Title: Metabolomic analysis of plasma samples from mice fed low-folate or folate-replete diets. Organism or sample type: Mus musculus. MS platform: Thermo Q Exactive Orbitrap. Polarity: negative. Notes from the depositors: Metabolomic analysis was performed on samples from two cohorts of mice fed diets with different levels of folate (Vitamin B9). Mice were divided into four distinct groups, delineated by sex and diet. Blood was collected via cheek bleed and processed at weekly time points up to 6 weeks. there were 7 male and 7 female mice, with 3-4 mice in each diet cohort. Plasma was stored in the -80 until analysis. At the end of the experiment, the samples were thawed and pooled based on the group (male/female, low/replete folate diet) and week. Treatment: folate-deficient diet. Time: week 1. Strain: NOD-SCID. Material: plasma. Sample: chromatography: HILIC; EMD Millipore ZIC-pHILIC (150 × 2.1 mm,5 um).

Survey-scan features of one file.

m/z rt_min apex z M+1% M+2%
220.937 5.97 4.8e4 - - -
336.074 5.97 3.2e4 - - -
313.932 5.99 1.8e5 - - -
161.885 5.99 6.7e4 - - -
324.073 5.99 5.9e4 - - -
146.966 6.01 2.2e5 - - -
273.077 6.01 8.3e4 - - -
215.065 6.01 4.7e4 - - -
251.032 6.01 3.9e4 - - -
95.025 6.01 3.5e4 - - -
377.143 6.01 3.5e4 - - -
186.906 6.01 3.4e4 - - -
128.036 6.03 4.3e5 - - -
159.887 6.03 1.2e5 - - -
261.150 6.03 5.5e4 - - -
177.092 6.03 3.9e4 - - -
150.921 6.05 7.6e4 - - -
444.200 6.05 4.5e4 - - -
116.960 6.05 3.8e4 - - -
134.047 6.05 3.3e4 - - -
235.954 6.07 2.2e5 - - -
203.869 6.09 5.5e4 - - -
152.920 6.09 4.1e4 - - -
352.052 6.09 3.8e4 - - -
356.173 6.09 3.4e4 - - -
290.060 6.11 4.7e4 - - -
136.101 6.13 1.4e5 - - -
130.092 6.13 1.0e5 - - -
248.060 6.13 7.8e4 - - -
219.078 6.13 6.6e4 - - -
334.028 6.13 6.1e4 - - -
166.062 6.13 6.0e4 - - -
235.040 6.13 5.2e4 - - -
329.049 6.13 4.8e4 - - -
125.900 6.14 2.6e5 - - -
130.093 6.14 1.1e5 - - -
181.037 6.14 9.4e4 - - -
304.053 6.14 9.1e4 - - -
895.596 6.14 9.1e4 - - -
130.081 6.14 6.3e4 - - -
456.118 6.14 3.9e4 - - -
130.094 6.14 3.4e4 - - -
112.052 6.14 3.4e4 - - -
130.082 6.16 1.2e5 - - -
130.084 6.16 1.1e5 - - -
330.070 6.16 8.3e4 - - -
122.073 6.16 8.1e4 - - -
305.030 6.16 5.1e4 - - -
157.013 6.16 4.9e4 - - -
130.126 6.16 4.8e4 - - -
450.027 6.16 3.2e4 - - -
406.135 6.18 9.2e4 - - -
343.064 6.18 4.3e4 - - -
311.070 6.18 4.0e4 - - -
289.056 6.20 3.4e5 - - -
116.072 6.20 3.1e5 - - -
173.009 6.20 1.6e5 - - -
478.162 6.20 1.3e5 - - -
268.071 6.20 1.0e5 - - -
535.155 6.20 7.6e4 - - -
557.138 6.20 7.1e4 - - -
239.060 6.20 6.1e4 - - -
219.172 6.20 4.4e4 - - -
527.003 6.20 3.7e4 - - -
116.035 6.22 1.4e5 - - -
178.073 6.22 1.1e5 - - -
235.122 6.22 4.7e4 - - -
448.029 6.22 4.5e4 - - -
130.048 6.22 3.9e4 - - -
169.018 6.24 1.3e5 - - -
230.115 6.24 1.0e5 - - -
154.062 6.24 5.9e4 - - -
94.982 6.24 5.6e4 - - -
159.030 6.24 5.3e4 - - -
206.972 6.24 5.0e4 - - -
224.093 6.24 3.7e4 - - -
243.135 6.26 6.7e4 - - -
543.140 6.26 5.8e4 - - -
345.013 6.26 4.4e4 - - -
111.009 6.26 3.9e4 - - -
342.168 6.26 3.5e4 - - -
126.905 6.28 2.3e5 - - -
449.025 6.28 1.6e5 - - -
161.046 6.28 1.6e5 - - -
211.098 6.28 6.1e4 - - -
128.029 6.28 5.5e4 - - -
133.051 6.28 4.1e4 - - -
299.069 6.28 4.0e4 - - -
418.099 6.30 5.3e4 - - -
132.067 6.30 4.2e4 - - -
267.035 6.30 3.8e4 - - -
231.099 6.30 3.7e4 - - -
151.007 6.30 3.4e4 - - -
493.146 6.32 1.2e5 - - -
396.117 6.32 1.2e5 - - -
217.083 6.32 1.1e5 - - -
425.113 6.32 6.4e4 - - -
295.771 6.32 5.4e4 - - -
348.023 6.32 5.0e4 - - -
217.053 6.32 4.1e4 - - -
221.082 6.32 3.3e4 - - -
289.141 6.34 2.3e5 1 18 -
226.802 6.34 1.3e5 - - -
320.162 6.34 9.0e4 - - -
100.041 6.34 7.0e4 - - -
225.088 6.34 6.0e4 - - -
297.769 6.34 4.9e4 - - -
182.050 6.34 4.7e4 - - -
315.735 6.34 4.5e4 - - -
127.997 6.34 4.2e4 - - -
144.111 6.34 4.1e4 - - -
218.966 6.34 3.4e4 - - -
411.128 6.34 3.3e4 - - -
228.799 6.34 3.2e4 - - -
126.905 6.36 3.1e5 - - -
215.838 6.36 2.6e5 - - -
224.804 6.36 2.0e5 - - -
150.018 6.36 1.2e5 - - -
217.836 6.36 1.1e5 - - -
223.009 6.36 1.0e5 - - -
279.060 6.36 1.0e5 - - -
332.027 6.36 6.2e4 - - -
250.145 6.36 6.0e4 - - -
316.740 6.36 4.8e4 - - -
128.072 6.36 4.8e4 - - -
203.066 6.36 3.7e4 - - -
236.060 6.36 3.2e4 - - -
136.863 6.38 2.9e5 - - -
203.091 6.38 1.2e5 - - -
300.987 6.38 1.1e5 - - -
339.124 6.38 1.1e5 - - -
142.999 6.38 6.6e4 - - -
138.860 6.38 5.8e4 - - -
376.090 6.38 5.0e4 - - -
176.057 6.38 4.7e4 - - -
461.161 6.38 4.4e4 - - -
188.037 6.38 4.3e4 - - -
172.062 6.38 3.9e4 - - -
328.156 6.38 3.8e4 - - -
313.737 6.38 3.8e4 - - -
650.142 6.38 3.8e4 - - -
349.008 6.38 3.6e4 - - -
311.114 6.38 3.5e4 - - -
146.061 6.38 3.4e4 - - -
222.013 6.38 3.4e4 - - -
406.903 6.38 3.4e4 - - -
218.046 6.40 1.2e5 - - -
857.526 6.40 9.4e4 1 42 -
153.054 6.40 8.2e4 - - -
883.540 6.40 6.4e4 1 74 -
318.997 6.40 5.8e4 - - -
257.079 6.40 5.3e4 - - -
131.010 6.40 4.1e4 - - -
282.110 6.40 4.0e4 - - -
173.082 6.40 3.8e4 - - -
135.971 6.40 3.7e4 - - -
141.003 6.40 3.6e4 - - -
186.115 6.40 3.6e4 - - -
169.124 6.40 3.4e4 - - -
818.257 6.42 2.2e5 1 72 -
241.039 6.42 1.3e5 - - -
156.054 6.42 9.2e4 - - -
129.033 6.42 7.1e4 - - -
580.181 6.42 6.5e4 - - -
466.308 6.42 6.4e4 - - -
216.969 6.42 5.9e4 - - -
158.127 6.42 5.3e4 - - -
242.104 6.42 5.1e4 - - -
226.109 6.42 5.0e4 - - -
74.025 6.42 4.8e4 - - -
157.077 6.42 4.6e4 - - -
671.203 6.42 4.4e4 - - -
960.651 6.42 4.3e4 1 69 -
235.073 6.42 3.9e4 - - -
208.098 6.42 3.7e4 - - -
456.027 6.42 3.7e4 - - -
565.197 6.42 3.6e4 - - -
481.022 6.42 3.4e4 - - -
962.664 6.42 3.3e4 - - -
407.173 6.44 4.1e5 1 25 -
142.066 6.44 3.2e5 - - -
330.997 6.44 2.2e5 1 14 -
159.093 6.44 1.7e5 - - -
640.245 6.44 1.2e5 - - -
128.031 6.44 1.2e5 - - -
162.078 6.44 1.1e5 - - -
374.116 6.44 9.5e4 - - -
128.032 6.44 9.4e4 - - -
303.000 6.44 9.4e4 - - -
615.173 6.44 6.6e4 - - -
361.968 6.44 5.8e4 - - -
385.035 6.44 5.7e4 - - -
130.066 6.44 5.1e4 - - -
988.681 6.44 4.1e4 - - -
127.998 6.44 4.0e4 - - -
337.899 6.44 3.7e4 - - -
859.539 6.44 3.7e4 - - -
252.023 6.44 3.5e4 - - -
440.873 6.44 3.2e4 - - -
140.987 6.46 2.3e5 - - -
445.129 6.46 1.9e5 1 27 -
655.229 6.46 1.7e5 1 43 -
437.015 6.46 1.4e5 - - -
303.998 6.46 7.2e4 - - -
320.063 6.46 6.4e4 - - -
403.045 6.46 6.4e4 - - -
186.056 6.46 4.9e4 - - -
308.015 6.46 4.6e4 - - -
221.183 6.46 4.5e4 - - -
265.094 6.46 4.2e4 - - -
121.041 6.46 4.0e4 - - -
281.032 6.46 3.8e4 - - -
81.046 6.46 3.7e4 - - -
98.398 6.46 3.4e4 - - -
190.010 6.46 3.4e4 - - -
232.925 6.48 3.6e5 - - -
194.906 6.48 2.3e5 - - -
204.081 6.48 2.1e5 - - -
455.026 6.48 1.5e5 - - -
379.979 6.48 1.4e5 - - -
233.925 6.48 5.5e4 - - -
396.866 6.48 4.3e4 - - -
386.183 6.48 4.0e4 - - -
280.087 6.48 3.2e4 - - -
310.097 6.50 1.5e5 - - -
451.137 6.50 1.1e5 - - -
253.020 6.50 9.5e4 - - -
641.248 6.50 4.9e4 - - -
419.012 6.50 4.8e4 - - -
324.073 6.50 4.3e4 - - -
234.922 6.50 4.0e4 - - -
194.119 6.50 3.6e4 - - -
111.045 6.50 3.5e4 - - -
190.055 6.50 3.2e4 - - -
253.050 6.52 1.1e5 - - -
408.975 6.52 7.6e4 - - -
226.039 6.52 3.4e4 - - -
402.135 6.52 3.4e4 - - -
243.018 6.54 3.5e5 - - -
221.155 6.54 5.6e4 - - -
861.555 6.54 5.0e4 - - -
223.134 6.54 4.6e4 - - -
484.994 6.54 4.4e4 - - -
380.130 6.54 4.0e4 - - -
281.151 6.54 4.0e4 - - -
114.056 6.54 3.3e4 - - -
639.273 6.54 3.2e4 - - -
322.010 6.55 2.2e5 - - -
348.088 6.55 1.8e5 1 17 -
265.057 6.55 1.6e5 1 13 -
328.024 6.55 1.2e5 - - -
201.114 6.55 8.1e4 - - -
316.111 6.55 7.0e4 - - -
238.987 6.55 5.4e4 - - -
496.123 6.55 5.2e4 - - -
310.903 6.55 4.4e4 - - -
182.013 6.57 1.3e5 - - -
296.764 6.57 7.1e4 - - -
136.992 6.57 6.2e4 - - -
294.766 6.59 1.1e5 - - -
392.127 6.59 9.5e4 - - -
331.030 6.59 4.6e4 - - -
144.046 6.59 4.1e4 - - -
283.802 6.59 3.9e4 - - -
414.109 6.59 3.6e4 - - -
495.120 6.61 1.9e5 - - -
229.156 6.61 8.0e4 - - -
411.091 6.61 5.7e4 - - -
187.025 6.61 4.6e4 - - -
272.884 6.63 5.6e4 - - -
307.085 6.63 4.1e4 - - -
467.142 6.63 3.3e4 - - -
424.174 6.63 3.2e4 - - -
142.051 6.65 7.3e4 - - -
301.141 6.65 4.8e4 - - -
280.903 6.65 3.7e4 - - -
121.051 6.65 3.4e4 - - -
194.058 6.67 4.1e4 - - -
317.996 6.67 3.7e4 - - -
311.170 6.67 3.6e4 - - -
185.057 6.69 5.5e4 - - -
82.030 6.69 4.3e4 - - -
192.034 6.69 4.0e4 - - -
343.064 6.69 3.7e4 - - -
169.062 6.69 3.3e4 - - -
242.079 6.71 4.1e5 1 8 -
144.031 6.71 2.9e5 - - -
249.008 6.71 2.7e5 - - -
126.020 6.71 1.7e5 - - -
264.061 6.71 3.7e4 - - -
126.987 6.73 3.6e5 - - -
125.900 6.73 1.9e5 - - -
124.986 6.73 6.2e4 - - -
227.093 6.73 5.3e4 - - -
124.986 6.75 8.1e4 - - -
340.105 6.75 3.7e4 - - -
141.067 6.77 7.1e4 - - -
277.074 6.77 6.8e4 - - -
304.124 6.77 4.3e4 - - -
159.078 6.77 4.1e4 - - -
134.028 6.77 4.1e4 - - -
308.078 6.79 1.6e5 - - -
376.935 6.79 1.2e5 - - -
180.053 6.79 8.6e4 - - -
297.047 6.79 8.1e4 - - -
202.969 6.79 8.1e4 - - -
199.098 6.79 8.1e4 - - -
203.054 6.79 7.3e4 - - -
299.990 6.79 5.5e4 - - -
404.980 6.79 5.0e4 - - -
613.158 6.79 4.8e4 - - -
352.105 6.79 4.5e4 - - -
225.025 6.79 3.4e4 - - -
223.009 6.81 3.5e5 - - -
465.305 6.81 2.2e5 - - -
163.054 6.81 1.7e5 - - -
387.078 6.81 1.3e5 - - -
367.152 6.81 1.1e5 - - -
318.997 6.81 1.1e5 - - -
298.957 6.81 9.9e4 - - -
124.998 6.81 7.3e4 - - -
125.028 6.81 7.2e4 - - -
223.083 6.81 6.9e4 - - -
312.113 6.81 6.0e4 - - -
127.051 6.81 5.1e4 - - -
349.113 6.81 4.9e4 - - -
413.094 6.81 4.7e4 - - -
160.992 6.81 4.5e4 - - -
106.981 6.81 4.4e4 - - -
186.047 6.81 4.2e4 - - -
249.025 6.81 4.1e4 - - -
181.087 6.81 3.8e4 - - -
186.017 6.81 3.6e4 - - -
113.025 6.83 3.7e5 - - -
303.120 6.83 2.8e5 - - -
265.148 6.83 9.3e4 - - -
334.120 6.83 9.2e4 - - -
289.017 6.83 7.9e4 - - -
431.104 6.83 7.8e4 1 33 -
116.035 6.83 6.4e4 - - -
201.018 6.83 5.8e4 - - -
445.015 6.83 5.2e4 - - -
630.181 6.83 5.0e4 - - -
199.062 6.83 3.3e4 - - -
101.025 6.85 4.2e5 - - -
367.038 6.85 3.8e5 1 15 8
335.116 6.85 3.8e5 1 14 -
300.987 6.85 2.0e5 - - -
267.035 6.85 1.9e5 - - -
131.035 6.85 1.9e5 - - -
247.064 6.85 1.8e5 - - -
173.057 6.85 1.6e5 - - -
143.035 6.85 1.4e5 - - -
290.093 6.85 1.1e5 - - -
71.014 6.85 8.7e4 - - -
222.013 6.85 8.2e4 - - -
201.035 6.85 8.1e4 - - -
499.184 6.85 5.7e4 - - -
353.127 6.85 5.3e4 - - -
207.069 6.85 5.1e4 - - -
219.019 6.85 4.7e4 - - -
277.016 6.85 4.5e4 - - -
227.024 6.85 4.4e4 - - -
311.043 6.85 4.3e4 - - -
336.080 6.85 4.2e4 - - -
346.082 6.85 3.8e4 - - -
246.067 6.85 3.5e4 - - -
345.013 6.87 3.4e5 1 15 -
199.038 6.87 2.4e5 - - -
125.991 6.87 2.1e5 - - -
107.934 6.87 1.8e5 - - -
79.957 6.87 1.6e5 - - -
301.006 6.87 1.3e5 - - -
122.976 6.87 1.3e5 - - -
145.051 6.87 1.3e5 - - -
778.236 6.87 1.1e5 1 39 -
374.150 6.87 9.4e4 - - -
83.014 6.87 7.1e4 - - -
130.051 6.87 7.0e4 - - -
285.046 6.87 6.7e4 - - -
229.033 6.87 6.7e4 - - -
266.039 6.87 6.6e4 - - -
222.099 6.87 5.7e4 - - -
241.010 6.87 4.8e4 - - -
203.042 6.87 4.7e4 - - -
127.040 6.87 4.6e4 - - -
269.104 6.87 3.7e4 - - -
93.046 6.89 2.1e5 - - -
167.035 6.89 1.3e5 - - -
278.125 6.89 1.2e5 - - -
569.167 6.89 9.7e4 - - -
344.017 6.89 8.5e4 - - -
124.954 6.89 7.1e4 - - -
234.934 6.89 6.6e4 - - -
264.088 6.89 6.3e4 - - -
125.024 6.89 5.8e4 - - -
213.077 6.89 5.0e4 - - -
97.030 6.89 4.8e4 - - -
386.082 6.89 4.0e4 - - -
172.993 6.89 4.0e4 - - -
